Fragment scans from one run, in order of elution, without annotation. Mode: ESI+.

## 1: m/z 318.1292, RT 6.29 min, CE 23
109.0997 / 10, 112.0738 / 16, 149.0222 / 20, 157.0926 / 5, 168.0993 / 7, 177.0514 / 16, 205.0458 / 100, 318.1252 / 6

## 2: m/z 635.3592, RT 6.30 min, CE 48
102.0898 / 100, 115.0376 / 7, 123.1146 / 11, 128.1046 / 10, 159.0621 / 5, 202.1046 / 14, 216.1188 / 30, 298.1946 / 8, 385.2661 / 5

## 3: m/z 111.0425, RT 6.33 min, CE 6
110.9633 / 4, 111.0424 / 100, 111.0778 / 12

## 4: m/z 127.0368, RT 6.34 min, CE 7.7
110.0072 / 100, 110.1025 / 53, 113.9618 / 91

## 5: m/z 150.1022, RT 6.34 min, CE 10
100.1124 / 1, 101.1177 / 1, 109.0968 / 1, 110.0589 / 1, 112.9245 / 1, 119.0459 / 1, 122.0712 / 2, 123.0402 / 1, 124.0696 / 1, 124.1161 / 1, 135.1140 / 1, 150.1017 / 100

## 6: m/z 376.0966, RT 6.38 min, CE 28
107.0835 / 6, 109.0601 / 4, 114.1258 / 18, 114.9824 / 4, 123.0784 / 6, 127.0374 / 6, 165.0664 / 13, 166.0740 / 38, 173.0567 / 5, 201.0436 / 100, 203.0411 / 16, 261.8813 / 6, 263.8802 / 12, 296.2001 / 5

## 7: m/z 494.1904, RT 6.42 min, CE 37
106.9474 / 100, 107.0832 / 5, 108.9443 / 8, 133.0848 / 7, 150.9719 / 5, 159.1154 / 5, 162.0186 / 5

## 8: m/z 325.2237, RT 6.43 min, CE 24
101.0610 / 5, 105.0674 / 10, 112.0736 / 7, 118.0102 / 9, 122.0919 / 4, 123.1145 / 10, 133.0965 / 7, 160.1125 / 5, 179.0732 / 5, 191.1040 / 6, 196.1357 / 5, 209.1115 / 5, 233.1613 / 100, 245.0326 / 5, 245.1812 / 5, 284.1715 / 4, 312.0564 / 4, 325.2231 / 12

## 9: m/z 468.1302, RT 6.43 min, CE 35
102.0892 / 7, 106.9473 / 100, 107.0238 / 21, 150.9714 / 7, 151.0497 / 5

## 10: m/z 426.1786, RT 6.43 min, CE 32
106.9476 / 25, 107.0239 / 100, 108.9455 / 18, 109.0209 / 23, 150.9719 / 4, 151.0493 / 30, 153.0461 / 4, 158.1495 / 4

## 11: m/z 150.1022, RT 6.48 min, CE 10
101.1173 / 3, 110.0339 / 1, 120.0552 / 1, 122.0704 / 7, 150.1016 / 100

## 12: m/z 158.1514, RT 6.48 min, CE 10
102.0158 / 2, 102.0903 / 45, 116.1096 / 4, 117.0679 / 4, 126.9404 / 2, 131.0826 / 3, 142.0737 / 9, 158.1513 / 100

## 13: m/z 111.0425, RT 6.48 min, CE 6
111.0427 / 100, 111.0783 / 8

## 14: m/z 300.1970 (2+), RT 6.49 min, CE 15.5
102.0894 / 100, 107.0844 / 12, 110.9631 / 16, 121.1016 / 9, 123.1152 / 70, 128.1438 / 9, 142.0858 / 9, 152.0956 / 9, 159.0616 / 28, 163.1468 / 20, 177.1582 / 9, 193.1347 / 13, 202.1035 / 34, 215.0355 / 8, 216.1202 / 57, 242.1160 / 10, 250.1480 / 24, 300.1955 / 39, 302.0900 / 7, 302.1930 / 38, 302.2245 / 14, 416.2211 / 8

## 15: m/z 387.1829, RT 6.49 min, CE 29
101.0583 / 6, 102.0900 / 24, 103.0929 / 10, 105.0679 / 100, 106.0713 / 5, 119.0460 / 8, 121.0622 / 4, 175.0124 / 54, 176.0156 / 7, 231.0735 / 8, 275.0637 / 8, 331.1244 / 20

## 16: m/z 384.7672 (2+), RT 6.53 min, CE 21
100.0744 / 7, 102.0900 / 100, 117.0889 / 6, 119.0470 / 13, 123.1157 / 21, 124.1177 / 11, 128.1045 / 8, 184.1665 / 5, 202.1041 / 20, 234.1766 / 4, 284.1820 / 10, 384.7653 / 12, 585.3643 / 12

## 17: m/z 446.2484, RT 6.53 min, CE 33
107.0837 / 24, 111.0420 / 5, 117.0534 / 4, 119.0837 / 100, 120.0873 / 17, 125.0945 / 4, 129.0519 / 7, 133.0651 / 7, 135.0780 / 58, 136.0820 / 5, 167.1388 / 7, 195.1350 / 10, 196.1408 / 5

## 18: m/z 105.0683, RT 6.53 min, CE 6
103.0529 / 20, 105.0680 / 100

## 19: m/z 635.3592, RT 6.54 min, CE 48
102.0903 / 100, 109.0525 / 6, 123.1142 / 32, 128.1054 / 8, 140.0594 / 5, 184.0708 / 4, 202.1022 / 4, 216.1196 / 40, 324.2124 / 5

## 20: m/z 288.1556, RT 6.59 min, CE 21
102.1255 / 5, 109.0622 / 13, 112.0747 / 7, 116.0677 / 5, 135.0417 / 100, 136.0462 / 7, 138.0887 / 13, 158.1151 / 4, 161.0576 / 4, 202.0551 / 8, 242.2443 / 5, 288.1555 / 60

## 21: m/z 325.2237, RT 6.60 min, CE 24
112.0742 / 11, 124.1170 / 11, 125.1198 / 22, 154.1184 / 16, 191.1036 / 14, 209.0580 / 26, 209.1156 / 19, 223.0729 / 23, 224.9694 / 14, 233.1392 / 17, 233.1607 / 100, 237.1079 / 14, 241.1456 / 11, 244.0316 / 13, 258.0467 / 15, 263.1918 / 12, 285.0554 / 19, 290.1121 / 19, 291.1116 / 90, 292.1133 / 28, 309.0532 / 12, 325.2278 / 48

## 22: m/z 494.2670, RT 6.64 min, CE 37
106.9471 / 22, 107.0242 / 100, 109.0974 / 6, 112.0713 / 8, 119.0817 / 4, 121.0968 / 5, 133.0830 / 23, 135.0773 / 8, 151.0492 / 9, 177.1111 / 5, 186.0880 / 6, 203.1421 / 7, 360.1544 / 6

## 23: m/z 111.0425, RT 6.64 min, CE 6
111.0421 / 100, 111.0790 / 5

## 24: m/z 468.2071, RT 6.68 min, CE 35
102.0895 / 5, 106.9474 / 21, 107.0232 / 100, 108.0279 / 5, 123.0785 / 4, 133.0622 / 4, 135.0766 / 5, 151.0493 / 18, 152.0505 / 5, 195.0744 / 6, 196.0824 / 4, 298.1631 / 4

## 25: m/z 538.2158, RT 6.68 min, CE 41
106.9471 / 100, 108.9447 / 5, 119.0820 / 6, 150.9720 / 5, 194.9973 / 6

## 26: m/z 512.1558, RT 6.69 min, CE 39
106.9472 / 100, 107.0234 / 25, 150.9717 / 7, 151.0495 / 4

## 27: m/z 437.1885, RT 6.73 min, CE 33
107.0110 / 5, 123.1137 / 8, 124.1161 / 5, 124.9899 / 18, 133.0235 / 3, 135.0394 / 3, 136.0809 / 9, 173.1283 / 3, 178.0817 / 7, 183.0704 / 7, 204.1072 / 8, 208.9934 / 9, 275.0963 / 7, 297.2137 / 9, 298.2036 / 4, 321.0366 / 3, 332.1313 / 5, 338.2261 / 10, 382.2610 / 5, 402.1875 / 7, 435.2237 / 8, 437.1873 / 100

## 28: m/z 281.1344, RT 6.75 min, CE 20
105.0673 / 5, 107.0833 / 100, 108.0870 / 5, 109.1000 / 8, 111.0427 / 11, 119.0452 / 8, 119.0859 / 8, 125.0733 / 5, 129.0534 / 7, 131.0826 / 5, 134.0941 / 6, 135.0788 / 71, 136.0781 / 10, 149.1286 / 6, 166.0693 / 5, 169.0451 / 4, 173.1289 / 6, 190.0009 / 6, 202.0486 / 42, 203.0522 / 5, 239.0635 / 7, 268.0670 / 25

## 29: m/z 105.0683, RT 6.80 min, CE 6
103.0525 / 12, 105.0682 / 100

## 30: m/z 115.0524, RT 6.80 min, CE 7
114.9902 / 1, 115.0523 / 100, 115.0936 / 4

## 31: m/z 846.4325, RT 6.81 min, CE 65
107.0835 / 39, 111.0363 / 10, 119.0825 / 100, 128.9756 / 26, 133.0634 / 11, 135.0797 / 23, 142.9340 / 18, 153.0153 / 10, 159.0224 / 8, 164.9157 / 25, 173.0932 / 8, 286.8812 / 6, 288.8793 / 14, 290.8726 / 6, 298.1836 / 12, 346.1428 / 24, 366.1805 / 4, 370.7300 / 8, 378.1932 / 18, 418.9514 / 6, 575.1920 / 8, 611.1215 / 8

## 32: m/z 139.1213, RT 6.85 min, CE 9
109.0758 / 1, 111.0548 / 1, 111.0877 / 1, 139.1207 / 100

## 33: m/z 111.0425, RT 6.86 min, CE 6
111.0421 / 100, 111.0776 / 4, 111.2236 / 1

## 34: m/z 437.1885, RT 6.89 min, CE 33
106.9497 / 3, 112.0735 / 6, 123.0371 / 12, 125.0928 / 2, 135.1164 / 6, 136.0808 / 26, 158.0621 / 4, 161.0710 / 7, 164.1182 / 4, 173.1298 / 3, 175.1071 / 11, 186.0554 / 11, 195.0693 / 6, 195.1315 / 4, 231.0589 / 2, 281.1713 / 5, 303.1166 / 10, 338.2302 / 10, 377.7531 / 6, 407.1878 / 2, 418.4312 / 2, 437.1892 / 100

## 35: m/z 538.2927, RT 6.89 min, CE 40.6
106.9464 / 44, 107.0244 / 100, 107.9425 / 5, 108.0262 / 14, 108.9471 / 4, 109.9470 / 6, 118.0844 / 7, 119.0823 / 17, 123.1171 / 9, 130.0252 / 8, 133.0817 / 24, 141.0849 / 4, 151.0494 / 27, 151.0950 / 7, 157.0969 / 4, 165.0875 / 6, 177.0973 / 5, 200.9993 / 5, 203.0381 / 5, 204.0739 / 5, 338.2253 / 6

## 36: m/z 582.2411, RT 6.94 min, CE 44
106.9476 / 100, 133.0830 / 9, 150.9721 / 6

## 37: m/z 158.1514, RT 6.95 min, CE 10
100.9305 / 4, 102.0887 / 39, 103.0919 / 4, 112.9676 / 2, 113.0157 / 2, 114.9828 / 7, 116.0608 / 2, 116.9977 / 2, 117.0721 / 3, 119.0793 / 5, 129.0676 / 5, 131.0823 / 10, 143.0791 / 10, 144.0900 / 7, 155.0814 / 5, 158.1508 / 100

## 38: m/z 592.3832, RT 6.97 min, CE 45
101.0580 / 28, 103.0742 / 28, 115.0546 / 24, 119.0825 / 36, 121.0278 / 25, 128.0501 / 27, 133.0457 / 32, 133.0845 / 100, 136.1185 / 39, 158.0584 / 25, 183.1127 / 38, 216.1175 / 24, 224.8701 / 21, 242.0604 / 21, 253.1909 / 25, 303.1329 / 21, 343.1608 / 27, 394.3414 / 22, 395.1416 / 20, 508.2751 / 33, 590.2077 / 23, 590.4024 / 61

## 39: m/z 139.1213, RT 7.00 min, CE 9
139.1214 / 100

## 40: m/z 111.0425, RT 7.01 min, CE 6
110.9777 / 4, 111.0422 / 100, 111.0782 / 2, 111.1171 / 1

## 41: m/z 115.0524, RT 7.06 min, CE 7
113.9619 / 3, 114.0886 / 3, 115.0051 / 1, 115.0522 / 100, 115.1097 / 1

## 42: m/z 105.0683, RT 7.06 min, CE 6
103.0538 / 13, 105.0679 / 100

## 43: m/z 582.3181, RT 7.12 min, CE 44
106.9469 / 19, 107.0241 / 100, 107.9512 / 10, 108.9435 / 8, 109.9472 / 10, 112.0734 / 9, 115.0729 / 8, 133.0841 / 51, 136.9189 / 9, 151.0491 / 30, 151.9455 / 8, 159.1110 / 15, 167.0668 / 8, 174.0533 / 16, 184.0669 / 11, 205.0893 / 7, 293.0854 / 8, 308.1743 / 9, 317.2022 / 10, 381.1723 / 10, 507.2966 / 12, 544.1746 / 7

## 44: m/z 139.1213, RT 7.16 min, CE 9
139.1211 / 100, 139.1661 / 1

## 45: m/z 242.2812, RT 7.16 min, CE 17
127.0211 / 2, 130.1568 / 25, 131.1544 / 2, 133.1053 / 1, 172.0830 / 3, 212.1506 / 1, 225.1603 / 2, 242.2809 / 100

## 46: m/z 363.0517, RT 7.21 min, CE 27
100.0144 / 13, 101.0582 / 14, 102.9826 / 55, 103.0733 / 10, 106.9462 / 9, 121.0621 / 9, 127.0363 / 23, 129.0099 / 10, 131.0144 / 16, 132.0168 / 10, 136.0451 / 12, 137.0520 / 9, 149.0909 / 10, 162.9465 / 12, 163.9499 / 8, 164.1128 / 13, 177.0523 / 16, 214.9447 / 100, 216.9401 / 31, 235.0199 / 12, 245.0123 / 8, 300.2847 / 18

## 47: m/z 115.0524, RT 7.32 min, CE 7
114.0888 / 2, 114.9825 / 3, 115.0531 / 100

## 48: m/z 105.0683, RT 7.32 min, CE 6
103.0527 / 9, 105.0681 / 100

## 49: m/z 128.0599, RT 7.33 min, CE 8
100.9425 / 1, 101.0371 / 2, 102.0431 / 2, 103.0564 / 2, 110.9703 / 1, 111.0402 / 2, 112.9676 / 1, 116.0571 / 1, 126.0403 / 2, 128.0597 / 100

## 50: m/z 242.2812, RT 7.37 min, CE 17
110.9857 / 3, 130.1557 / 14, 131.1566 / 3, 135.0435 / 3, 242.2803 / 100

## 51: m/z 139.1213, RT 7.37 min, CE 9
113.0342 / 1, 115.0649 / 1, 121.0355 / 2, 139.1215 / 100

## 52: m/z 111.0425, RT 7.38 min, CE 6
111.0426 / 100, 111.0806 / 3, 111.2860 / 1

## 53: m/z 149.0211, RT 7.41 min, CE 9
109.0634 / 2, 111.9535 / 1, 121.0269 / 27, 121.0526 / 5, 121.0968 / 2, 134.1062 / 2, 149.0211 / 100

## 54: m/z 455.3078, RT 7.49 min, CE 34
100.0733 / 14, 103.0729 / 21, 112.0738 / 26, 140.1025 / 15, 142.1198 / 100, 149.1311 / 16, 155.1431 / 17, 156.1347 / 21, 158.0797 / 11, 158.1508 / 15, 168.0989 / 22, 169.0712 / 11, 195.1334 / 15, 201.0487 / 16, 214.9446 / 18, 227.0638 / 13, 244.1728 / 11, 323.7996 / 16, 354.2231 / 20, 371.1576 / 16, 453.3009 / 11, 455.3095 / 26

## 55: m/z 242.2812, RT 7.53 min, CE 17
102.0865 / 1, 127.0199 / 1, 128.1437 / 1, 130.1568 / 10, 131.1617 / 1, 171.0966 / 1, 183.1139 / 4, 242.2806 / 100

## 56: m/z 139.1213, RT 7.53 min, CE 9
120.9804 / 1, 121.0239 / 1, 139.1206 / 100

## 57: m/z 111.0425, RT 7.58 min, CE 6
111.0423 / 100, 111.0771 / 6

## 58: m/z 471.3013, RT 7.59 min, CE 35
100.0374 / 100, 102.0894 / 25, 106.9464 / 41, 107.0473 / 24, 108.9438 / 52, 108.9547 / 32, 109.0708 / 29, 119.0451 / 41, 122.0917 / 22, 123.1143 / 22, 123.1248 / 21, 124.9909 / 21, 127.0738 / 33, 133.0518 / 24, 159.0760 / 23, 202.1129 / 24, 203.1017 / 40, 206.1434 / 27, 217.0492 / 28, 221.0946 / 21, 397.2696 / 22, 471.2972 / 30

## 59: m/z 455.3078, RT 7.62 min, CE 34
107.0832 / 39, 109.0980 / 44, 114.0893 / 46, 118.0826 / 35, 131.0305 / 32, 133.0990 / 67, 135.1186 / 58, 142.1202 / 82, 143.1048 / 46, 146.1018 / 35, 151.0614 / 34, 153.0806 / 30, 171.1372 / 56, 177.1117 / 38, 182.1482 / 38, 196.1360 / 43, 261.1374 / 57, 284.2258 / 34, 354.2277 / 39, 371.1644 / 42, 453.2885 / 46, 455.3069 / 100

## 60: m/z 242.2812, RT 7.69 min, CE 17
107.0792 / 2, 128.1408 / 3, 130.1558 / 8, 131.0815 / 2, 131.1617 / 2, 153.9171 / 3, 159.0488 / 1, 198.1328 / 3, 202.0986 / 1, 242.2806 / 100

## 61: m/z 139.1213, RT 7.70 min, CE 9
108.0771 / 4, 121.0201 / 2, 139.1207 / 100

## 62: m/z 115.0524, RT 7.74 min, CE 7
114.0923 / 4, 115.0525 / 100, 115.0911 / 1

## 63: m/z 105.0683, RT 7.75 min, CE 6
103.0535 / 8, 105.0679 / 100

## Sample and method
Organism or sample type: Homo sapiens
Mass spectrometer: Agilent 6550 QTOF
Sample: method: RPLC positive mode; material: follicular fluid; fertility status: Control; sample source: Follicular fluid
Dataset: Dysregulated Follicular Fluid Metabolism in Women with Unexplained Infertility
